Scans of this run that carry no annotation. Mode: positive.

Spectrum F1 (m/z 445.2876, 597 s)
105.052=47.4;
272.199=49.3;
312.144=48.0;
327.141=47.4;
328.084=48.7;
412.126=55.9;
426.158=66.4;
427.165=61.8;
427.288=58.5;
443.178=100.0

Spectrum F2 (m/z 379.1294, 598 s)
105.071=55.6;
115.053=35.4;
120.043=35.0;
128.048=42.8;
130.069=40.8;
220.054=33.8;
331.130=43.2;
332.098=35.8;
361.169=47.3;
377.171=100.0

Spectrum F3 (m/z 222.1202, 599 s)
91.049=15.5;
103.052=100.0;
104.049=12.6;
105.056=9.2;
118.054=8.4;
119.079=10.2;
120.066=9.7;
121.063=82.6;
122.057=10.6;
132.038=10.9

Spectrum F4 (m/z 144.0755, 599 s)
91.048=28.1;
93.054=5.1;
112.015=21.9;
113.027=56.2;
114.031=25.3;
117.054=74.2;
118.068=100.0

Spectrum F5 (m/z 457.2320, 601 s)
105.063=5.5;
119.085=3.7;
267.082=4.3;
270.111=5.9;
307.066=3.5;
381.081=3.8;
439.211=5.4;
441.143=4.5;
455.186=6.3;
457.231=100.0

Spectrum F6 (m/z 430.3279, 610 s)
98.092=10.4;
114.087=1.4;
260.240=1.7;
263.072=1.4;
285.120=1.5;
411.141=1.6;
412.129=1.4;
412.314=1.4;
428.298=5.1;
430.329=100.0

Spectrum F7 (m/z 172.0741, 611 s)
102.043=100.0;
103.046=64.0;
115.078=14.1;
116.055=10.5;
119.045=13.2;
128.054=12.4;
129.057=46.5;
130.061=32.4;
144.084=31.3;
172.074=8.5

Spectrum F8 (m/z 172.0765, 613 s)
102.044=100.0;
103.046=38.8;
115.048=9.9;
116.064=13.1;
128.045=22.4;
129.052=30.7;
130.057=8.3;
133.048=9.3;
144.077=35.6;
145.086=9.4

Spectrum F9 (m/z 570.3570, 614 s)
266.080=40.5;
279.155=42.4;
285.089=44.9;
311.144=80.3;
323.096=44.3;
393.106=48.7;
535.173=40.5;
541.219=42.4;
552.214=63.3;
568.183=100.0

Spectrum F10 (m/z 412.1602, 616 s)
98.098=16.5;
103.053=5.5;
117.068=8.8;
119.036=7.0;
136.062=100.0;
271.152=5.1;
279.149=6.0;
410.169=7.8;
410.294=6.6;
412.163=79.2

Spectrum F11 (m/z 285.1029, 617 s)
107.042=98.0;
119.070=53.0;
126.046=59.0;
131.065=57.0;
137.071=63.0;
140.051=57.0;
266.104=83.0;
267.092=89.0;
269.027=48.0;
283.185=100.0

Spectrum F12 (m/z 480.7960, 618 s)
120.052=31.4;
279.150=30.3;
298.101=24.1;
403.182=25.6;
420.101=24.1;
462.146=30.7;
463.124=26.3;
463.237=29.9;
478.184=54.4;
479.181=100.0

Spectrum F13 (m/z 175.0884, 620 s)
101.031=33.9;
103.064=8.7;
114.912=6.1;
115.040=5.2;
115.892=4.3;
128.046=28.7;
130.065=100.0;
131.077=27.0;
154.931=26.1

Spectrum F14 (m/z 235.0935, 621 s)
91.052=30.5;
105.070=88.4;
107.081=22.9;
115.056=16.3;
116.059=16.8;
120.072=18.4;
140.048=100.0;
152.062=28.6;
167.059=29.4;
205.079=24.8

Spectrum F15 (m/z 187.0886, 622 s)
91.053=57.3;
103.059=30.9;
105.069=24.7;
115.049=27.3;
117.055=44.7;
119.049=73.0;
120.045=100.0;
126.035=35.3;
132.051=25.8;
133.063=25.6

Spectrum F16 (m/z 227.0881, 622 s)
113.037=12.2;
140.049=100.0;
141.052=14.6;
167.061=7.4;
185.074=7.1

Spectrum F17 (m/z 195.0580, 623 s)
107.058=15.2;
108.076=22.2;
113.041=71.4;
114.026=22.7;
116.044=23.3;
117.056=30.0;
121.075=18.9;
136.074=100.0;
140.047=44.0;
185.059=18.4

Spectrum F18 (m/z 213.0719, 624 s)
95.093=14.9;
109.066=20.8;
114.083=19.3;
115.050=100.0;
117.054=16.7;
125.070=16.4;
135.074=13.0;
139.048=20.4;
154.077=16.7;
169.088=22.3

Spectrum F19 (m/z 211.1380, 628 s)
91.047=12.6;
95.084=19.7;
98.060=37.5;
109.055=16.5;
115.051=100.0;
116.057=14.5;
122.092=11.5;
142.044=10.4;
148.098=11.1;
169.073=10.2

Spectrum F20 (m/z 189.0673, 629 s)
91.052=55.9;
102.043=34.6;
103.050=48.8;
105.066=59.9;
107.048=63.0;
115.053=74.8;
116.060=63.0;
120.042=100.0;
130.039=68.5;
147.057=40.2

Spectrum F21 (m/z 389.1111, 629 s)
103.050=11.8;
273.166=8.7;
283.096=11.1;
299.123=9.1;
329.098=19.4;
330.100=9.1;
369.134=7.9;
370.126=8.5;
371.100=25.7;
389.113=100.0

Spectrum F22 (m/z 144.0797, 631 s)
112.022=96.8;
112.125=17.2;
113.029=100.0;
115.051=36.5;
118.075=29.0

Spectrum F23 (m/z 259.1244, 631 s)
91.052=4.7;
115.052=2.7;
127.052=2.1;
128.050=2.7;
145.065=1.6;
154.067=14.7;
155.062=4.9;
181.079=1.2;
257.101=2.3;
259.124=100.0

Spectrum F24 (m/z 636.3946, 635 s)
133.080=87.4;
285.107=46.5;
327.187=66.1;
367.203=100.0;
368.213=52.9;
371.223=45.4;
427.252=44.3;
528.229=43.1;
572.289=42.0;
634.216=92.5

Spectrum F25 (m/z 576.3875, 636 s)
295.068=6.0;
311.115=5.9;
337.111=7.2;
359.133=6.8;
367.199=7.2;
382.100=7.2;
558.372=9.5;
574.258=14.7;
574.373=8.7;
576.388=100.0

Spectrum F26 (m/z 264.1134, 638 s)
91.049=31.5;
103.050=62.5;
104.056=83.1;
115.053=58.0;
116.052=32.9;
130.061=100.0;
132.046=33.8;
138.041=33.8;
141.072=28.3;
246.087=68.0

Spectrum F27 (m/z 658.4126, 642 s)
273.130=48.4;
296.111=61.5;
303.093=46.0;
316.157=73.9;
368.155=47.8;
459.275=100.0;
494.181=57.8;
520.328=59.0;
641.184=49.7;
656.263=75.1

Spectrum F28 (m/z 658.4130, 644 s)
133.086=53.8;
261.087=58.5;
272.104=56.9;
284.095=63.1;
327.130=52.3;
358.100=56.9;
387.114=79.2;
415.250=100.0;
641.225=62.3;
656.241=86.9

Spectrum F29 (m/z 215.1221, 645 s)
91.049=33.2;
103.048=62.0;
105.030=100.0;
106.058=57.1;
107.047=66.4;
110.057=64.2;
115.058=85.8;
121.067=43.4;
127.068=26.1;
154.064=29.2

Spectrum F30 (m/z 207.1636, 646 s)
91.047=51.5;
92.041=30.3;
93.058=26.8;
102.041=24.7;
105.059=68.2;
107.061=26.3;
117.061=65.1;
118.062=100.0;
123.073=25.2;
133.082=30.3

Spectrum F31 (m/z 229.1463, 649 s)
91.049=100.0;
99.039=37.4;
105.051=30.1;
107.041=30.1;
107.094=48.8;
115.057=100.0;
128.043=32.5;
130.062=28.5;
157.149=30.9;
169.067=43.1

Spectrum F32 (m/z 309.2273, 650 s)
91.051=96.0;
105.067=63.7;
106.063=63.7;
115.045=59.7;
121.096=49.7;
126.040=73.8;
273.185=59.0;
290.212=100.0;
291.117=67.8;
307.117=73.1

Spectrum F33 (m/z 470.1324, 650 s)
130.028=9.9;
281.091=26.5;
388.107=9.7;
392.106=8.0;
393.108=7.0;
434.116=5.1;
451.203=7.3;
452.140=8.4;
468.196=15.0;
470.136=100.0

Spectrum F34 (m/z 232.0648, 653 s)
101.052=18.2;
105.056=30.0;
113.027=17.8;
115.053=60.3;
117.057=100.0;
128.060=21.9;
131.072=17.8;
140.051=40.5;
188.104=17.8;
195.137=19.8

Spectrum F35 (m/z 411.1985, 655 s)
98.094=49.4;
105.066=8.0;
345.107=5.7;
380.120=4.1;
380.282=6.5;
382.309=14.4;
396.323=4.6;
409.140=7.5;
409.227=6.0;
411.196=100.0

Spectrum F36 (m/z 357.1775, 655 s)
269.101=8.9;
271.165=8.8;
311.176=11.5;
312.168=9.7;
313.093=10.2;
337.152=8.1;
339.155=13.6;
355.176=13.2;
355.277=18.6;
357.178=100.0

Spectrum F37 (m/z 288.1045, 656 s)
100.074=17.4;
103.049=13.5;
105.067=15.1;
106.061=11.8;
109.096=11.6;
129.068=14.7;
130.069=24.0;
252.112=19.0;
270.114=100.0;
271.113=31.2

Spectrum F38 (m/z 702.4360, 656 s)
307.220=67.0;
322.129=49.8;
327.124=51.2;
388.252=46.4;
403.259=41.1;
411.201=69.4;
412.298=50.2;
414.344=100.0;
415.337=45.0;
700.245=63.6

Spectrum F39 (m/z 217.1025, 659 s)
103.055=12.1;
104.047=14.6;
107.049=100.0;
109.073=29.4;
115.053=27.1;
117.059=17.3;
118.059=12.6;
119.082=10.8;
123.073=17.3;
142.063=13.0

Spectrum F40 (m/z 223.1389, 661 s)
97.053=31.2;
103.047=96.9;
105.065=86.2;
107.079=100.0;
109.061=51.3;
110.103=35.6;
116.067=31.9;
120.054=32.5;
128.060=51.3;
150.083=31.9

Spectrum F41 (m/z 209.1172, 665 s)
91.048=100.0;
95.044=85.9;
97.065=42.2;
108.056=35.9;
114.086=34.4;
115.047=94.5;
120.079=75.8;
121.092=39.8;
155.079=42.2;
193.137=43.8

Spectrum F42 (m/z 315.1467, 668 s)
91.050=13.6;
103.047=4.4;
105.067=3.4;
107.077=1.8;
117.065=3.0;
121.090=1.7;
284.072=2.4;
299.130=3.6;
313.184=1.6;
315.147=100.0

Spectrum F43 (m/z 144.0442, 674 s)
91.046=20.3;
112.034=40.6;
113.029=100.0;
113.152=12.0;
117.090=6.0;
126.036=23.3;
128.037=27.1

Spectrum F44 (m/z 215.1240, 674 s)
91.051=3.3;
94.045=3.4;
103.048=3.9;
107.050=100.0;
108.066=27.5;
109.072=42.6;
121.069=4.8

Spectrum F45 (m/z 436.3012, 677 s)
345.109=23.5;
361.138=14.7;
371.274=26.6;
383.263=49.5;
384.254=22.7;
385.216=17.2;
416.257=15.1;
418.281=17.0;
434.235=22.3;
436.302=100.0

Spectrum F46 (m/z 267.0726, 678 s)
92.049=12.4;
98.089=8.7;
103.048=10.6;
105.062=7.8;
106.074=6.3;
110.073=6.4;
115.050=13.1;
120.079=30.1;
265.120=22.6;
267.074=100.0

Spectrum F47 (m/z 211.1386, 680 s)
80.035=21.9;
95.087=25.9;
104.056=27.3;
105.069=25.9;
107.089=40.0;
110.056=72.2;
111.036=64.9;
115.052=100.0;
116.065=30.7;
126.062=23.4

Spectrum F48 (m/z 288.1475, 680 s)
108.079=45.5;
118.070=43.8;
120.038=69.4;
121.074=40.0;
122.084=72.4;
133.061=42.6;
151.086=36.6;
270.134=100.0;
271.149=57.0;
272.112=54.9

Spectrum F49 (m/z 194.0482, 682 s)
103.051=100.0;
104.042=92.3;
106.083=57.1;
108.063=53.9;
115.068=17.6;
118.062=35.2;
119.080=46.1;
129.059=56.1;
170.159=26.4;
174.031=56.1

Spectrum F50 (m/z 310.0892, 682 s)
92.036=12.7;
120.040=26.1;
122.065=14.3;
136.070=13.2;
137.047=10.2;
148.038=14.2;
264.109=10.2;
266.101=13.2;
290.209=21.3;
308.224=100.0

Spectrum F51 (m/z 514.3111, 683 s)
103.053=7.0;
284.132=6.6;
380.233=8.3;
418.125=7.1;
496.265=6.8;
497.195=9.4;
498.135=9.4;
512.208=8.0;
512.340=7.2;
514.314=100.0

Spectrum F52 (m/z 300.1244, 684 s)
103.052=56.4;
126.034=42.5;
130.060=65.0;
144.083=39.3;
282.120=60.2;
282.235=54.8;
283.136=42.5;
284.093=54.8;
298.138=100.0;
298.251=37.6

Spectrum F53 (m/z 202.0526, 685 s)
97.059=10.8;
102.044=64.8;
103.042=13.6;
105.056=14.9;
115.041=100.0;
117.059=11.3;
128.044=23.3;
129.054=49.7;
130.053=16.4;
143.037=12.5

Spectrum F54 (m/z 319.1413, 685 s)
105.041=28.4;
132.051=9.4;
178.061=5.9;
273.132=100.0;
274.140=19.4;
275.090=12.0;
301.049=10.9;
303.075=19.4;
306.069=4.8;
319.140=14.6

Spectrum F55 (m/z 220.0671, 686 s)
101.036=11.9;
102.047=51.7;
103.041=10.7;
105.062=22.9;
119.043=14.6;
128.048=100.0;
129.051=77.8;
130.054=12.0;
146.062=15.4;
156.044=16.9

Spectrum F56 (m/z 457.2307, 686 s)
91.047=4.2;
105.068=7.7;
109.095=4.5;
288.123=5.4;
318.076=4.3;
423.190=4.3;
429.201=6.0;
441.203=6.2;
455.169=12.2;
457.233=100.0

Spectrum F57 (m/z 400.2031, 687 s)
104.062=9.1;
105.055=10.7;
259.097=16.8;
278.101=100.0;
282.147=14.7;
381.167=10.7;
382.202=31.2;
384.105=9.4;
398.316=28.7;
400.197=20.1

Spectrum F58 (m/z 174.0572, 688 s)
101.038=52.5;
102.040=25.7;
103.030=30.2;
115.052=45.8;
116.057=24.0;
128.048=50.8;
129.045=100.0;
130.071=43.6;
156.042=52.0;
158.068=25.7

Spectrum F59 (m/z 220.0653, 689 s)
101.039=11.9;
102.043=54.2;
105.051=29.0;
117.054=11.2;
128.049=83.1;
129.054=100.0;
130.055=11.0;
132.040=11.1;
156.046=20.9;
174.055=10.3

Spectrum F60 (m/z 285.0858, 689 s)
115.054=4.1;
267.078=100.0;
268.083=16.5;
285.089=16.9

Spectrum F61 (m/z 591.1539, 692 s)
285.081=8.6;
299.109=5.3;
307.070=100.0;
308.068=21.7;
309.151=4.7;
312.122=4.5;
348.089=5.1;
382.118=4.2;
573.132=4.4;
589.219=8.0

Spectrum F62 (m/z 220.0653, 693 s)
102.042=100.0;
103.053=90.3;
104.047=27.8;
105.046=31.1;
112.075=39.8;
115.049=27.8;
117.055=25.5;
118.059=21.7;
128.051=80.4;
129.058=98.7

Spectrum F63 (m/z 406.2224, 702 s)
98.093=7.7;
107.084=7.6;
118.060=10.8;
120.042=100.0;
121.035=8.9;
162.052=6.7;
283.106=7.6;
288.156=48.3;
289.163=8.4;
305.131=8.5

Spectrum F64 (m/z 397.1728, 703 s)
91.052=9.6;
120.076=4.1;
132.064=6.0;
147.092=100.0;
148.099=7.5;
351.143=9.6;
352.145=4.8;
378.140=4.0;
395.211=4.8;
397.171=22.8

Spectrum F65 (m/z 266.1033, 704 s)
101.021=31.8;
115.052=55.5;
116.045=31.2;
118.064=38.2;
120.041=49.4;
128.051=100.0;
129.059=28.2;
130.066=58.6;
146.057=48.1;
230.080=39.5

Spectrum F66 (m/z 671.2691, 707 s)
266.107=7.6;
412.325=10.8;
536.224=10.9;
595.255=67.1;
596.255=42.3;
653.253=8.0;
654.268=58.5;
655.259=27.4;
669.223=6.2;
671.266=100.0

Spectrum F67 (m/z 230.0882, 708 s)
102.034=30.2;
104.053=33.7;
107.061=42.6;
115.052=65.1;
116.049=85.2;
118.067=35.5;
121.072=69.8;
122.082=100.0;
129.065=32.5;
172.118=32.5

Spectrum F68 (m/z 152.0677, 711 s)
91.054=25.8;
92.058=18.9;
104.047=5.8;
105.029=28.7;
106.064=100.0;
107.063=10.5;
115.978=3.6;
116.044=50.2;
134.061=41.1;
135.138=4.0

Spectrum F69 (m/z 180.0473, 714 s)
91.051=75.9;
102.047=35.2;
103.056=52.4;
105.072=91.0;
106.061=13.1;
120.037=31.0;
121.068=100.0;
133.051=24.8;
136.030=31.0;
146.054=23.4

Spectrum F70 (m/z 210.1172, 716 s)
91.055=8.8;
92.047=16.0;
102.038=9.6;
106.069=9.4;
115.052=24.8;
117.057=14.7;
118.061=11.0;
120.042=100.0;
130.068=11.1;
131.069=15.1

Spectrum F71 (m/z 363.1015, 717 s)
105.058=45.0;
113.028=19.1;
128.046=16.4;
129.056=100.0;
130.061=13.3;
144.045=43.6;
156.043=54.3;
174.056=39.4;
202.052=12.3;
291.194=19.5

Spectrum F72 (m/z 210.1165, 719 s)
92.046=18.5;
93.052=10.4;
94.060=8.1;
115.053=21.3;
117.054=24.0;
120.042=100.0;
127.044=9.0;
128.064=12.1;
130.067=16.1;
154.069=10.7

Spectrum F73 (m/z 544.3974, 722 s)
273.084=2.5;
293.076=2.4;
295.140=2.5;
373.105=2.7;
380.313=2.4;
398.344=35.6;
399.335=12.4;
400.345=3.1;
542.274=7.8;
544.397=100.0

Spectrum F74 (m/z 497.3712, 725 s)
98.088=8.1;
316.072=5.4;
325.103=5.0;
358.118=5.3;
398.341=18.8;
454.115=5.3;
463.272=6.9;
478.155=9.7;
495.271=9.8;
497.372=100.0

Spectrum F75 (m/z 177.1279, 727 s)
91.049=82.6;
92.081=22.2;
93.064=100.0;
103.050=45.5;
105.077=49.7;
107.079=38.9;
115.072=24.0;
128.978=11.4;
131.085=57.5;
159.120=19.8

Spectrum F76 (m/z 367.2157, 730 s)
103.046=46.0;
115.052=50.4;
266.125=53.2;
278.098=38.1;
280.050=37.4;
313.206=45.3;
321.137=100.0;
351.098=65.5;
353.236=37.4;
365.219=92.1

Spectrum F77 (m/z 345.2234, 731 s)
107.062=20.8;
109.062=19.9;
123.082=23.7;
273.187=29.1;
275.181=18.3;
280.116=14.8;
291.196=100.0;
292.196=27.1;
293.206=18.1;
300.122=19.2

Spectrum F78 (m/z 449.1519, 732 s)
285.109=4.4;
300.141=4.7;
343.085=5.7;
356.118=4.9;
369.119=5.3;
413.118=5.3;
431.149=7.0;
433.195=4.8;
447.356=7.1;
449.149=100.0

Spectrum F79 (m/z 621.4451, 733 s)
121.066=3.9;
295.229=5.6;
337.246=6.9;
344.150=4.0;
487.175=4.3;
567.397=5.5;
602.167=3.5;
619.175=6.1;
619.392=4.6;
621.443=100.0

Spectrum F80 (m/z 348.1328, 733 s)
91.048=43.5;
105.072=27.0;
120.044=23.6;
126.036=29.1;
277.218=27.7;
285.174=30.0;
304.126=59.1;
305.129=26.7;
320.132=100.0;
331.127=24.4

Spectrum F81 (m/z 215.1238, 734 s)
102.046=36.9;
103.053=48.6;
115.059=22.1;
118.078=16.6;
121.079=17.2;
127.057=31.7;
128.060=100.0;
130.065=16.9;
144.076=20.0;
156.085=31.0

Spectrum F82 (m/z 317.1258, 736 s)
91.050=18.9;
103.050=8.4;
104.043=7.1;
105.069=9.2;
154.064=39.3;
155.065=8.8;
181.075=29.5;
182.077=22.3;
263.155=7.3;
317.125=100.0

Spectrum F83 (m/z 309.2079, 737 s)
94.025=31.8;
106.070=7.0;
112.037=100.0;
122.019=15.8;
131.038=6.8;
140.031=57.0;
151.048=37.4;
179.047=10.8;
275.180=8.0;
290.178=6.4

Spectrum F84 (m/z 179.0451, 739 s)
91.046=46.1;
97.009=31.7;
103.049=35.8;
104.048=72.0;
105.058=39.5;
106.066=39.1;
109.005=100.0;
118.069=31.7;
136.023=43.2;
165.022=33.3

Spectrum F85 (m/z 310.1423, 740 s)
95.009=4.1;
95.077=4.3;
105.061=6.1;
112.038=100.0;
115.053=5.8;
122.023=5.7;
140.033=19.4;
151.050=13.5;
179.045=5.2;
293.074=4.1

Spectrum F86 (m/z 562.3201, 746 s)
105.061=5.6;
295.219=4.4;
304.154=4.3;
353.081=5.7;
511.054=4.9;
528.196=4.2;
559.228=5.6;
560.236=10.8;
560.380=12.4;
562.318=100.0

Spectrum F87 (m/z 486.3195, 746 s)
91.054=7.7;
130.059=13.1;
159.065=8.3;
374.155=14.6;
396.321=8.9;
397.177=8.1;
470.282=7.8;
484.218=15.8;
484.335=15.5;
486.324=100.0

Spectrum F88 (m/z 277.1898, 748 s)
92.043=5.5;
104.048=42.9;
105.047=8.3;
121.098=7.2;
130.028=12.8;
147.053=33.5;
259.190=15.0;
261.182=5.4;
275.212=6.2;
277.187=100.0

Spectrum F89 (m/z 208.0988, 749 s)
93.057=9.4;
97.061=9.9;
104.048=39.8;
105.030=67.6;
106.055=7.2;
107.044=6.9;
108.081=15.8;
120.043=15.1;
132.045=100.0;
133.052=16.9

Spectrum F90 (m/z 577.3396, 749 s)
110.068=60.7;
283.129=32.2;
336.110=39.3;
355.133=44.8;
409.180=34.5;
559.326=100.0;
560.328=48.4;
563.211=34.9;
575.194=35.7;
575.294=41.3

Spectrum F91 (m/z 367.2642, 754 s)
105.062=30.4;
107.048=100.0;
287.082=40.6;
305.098=57.5;
306.108=19.1;
323.100=56.8;
333.238=21.0;
348.232=97.6;
349.228=42.8;
365.164=28.7

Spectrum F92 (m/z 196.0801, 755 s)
91.048=100.0;
92.051=39.5;
94.079=33.9;
97.056=35.8;
106.069=44.9;
110.062=100.0;
111.042=46.8;
125.008=35.8;
136.070=42.2;
141.131=44.0

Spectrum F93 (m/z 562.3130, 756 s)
105.073=1.8;
136.064=1.9;
158.059=2.1;
359.121=2.1;
528.163=1.8;
544.295=2.6;
546.256=2.5;
559.307=2.2;
560.369=3.9;
562.313=100.0

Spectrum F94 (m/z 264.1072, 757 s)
99.024=9.3;
103.053=17.8;
107.040=9.1;
112.030=9.3;
113.028=56.9;
114.036=12.3;
120.043=10.4;
126.036=16.2;
144.044=10.2;
264.104=100.0

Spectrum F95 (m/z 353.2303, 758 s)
117.068=4.2;
301.136=2.9;
309.172=2.9;
317.214=4.3;
319.237=4.7;
333.095=2.9;
335.213=5.9;
337.213=2.8;
351.197=10.6;
353.226=100.0

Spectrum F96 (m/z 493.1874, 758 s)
129.059=7.6;
130.056=7.4;
259.085=7.6;
260.093=6.9;
278.103=100.0;
279.217=10.9;
396.317=14.2;
491.211=8.8;
491.370=7.9;
493.183=7.4

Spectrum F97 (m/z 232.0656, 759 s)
102.040=27.9;
109.107=27.9;
115.051=100.0;
116.054=54.7;
126.028=34.8;
128.050=70.5;
129.048=46.4;
130.041=45.3;
133.048=25.1;
232.063=25.7

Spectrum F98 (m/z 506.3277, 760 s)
100.072=4.2;
105.062=1.9;
335.238=2.3;
390.269=1.9;
470.322=4.9;
488.321=12.0;
489.324=2.0;
490.325=1.3;
504.274=1.7;
506.325=100.0

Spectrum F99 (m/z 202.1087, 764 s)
97.064=52.2;
115.043=63.3;
116.056=60.0;
119.041=53.3;
123.121=41.1;
126.034=47.8;
127.053=100.0;
131.063=57.8;
158.156=52.2;
184.070=46.7

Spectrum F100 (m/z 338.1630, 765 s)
91.051=22.9;
103.059=49.4;
120.078=100.0;
121.077=25.4;
132.041=28.2;
202.106=38.7;
272.157=66.0;
290.172=51.4;
306.127=29.6;
336.229=24.0

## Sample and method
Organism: Bacteria (unidentified marine isolate)
Mass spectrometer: micrOTOF-Q II
Run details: material: bacterial culture extract; method: C18 reverse phase, ESI positive, micrOTOF-Q II; medium: A1 liquid medium; insecticidal activity class: C; extract: ethyl acetate
Title: Dataset Creation from GNPS Molcular Networking
Keywords: Marine, Bacteria
Repository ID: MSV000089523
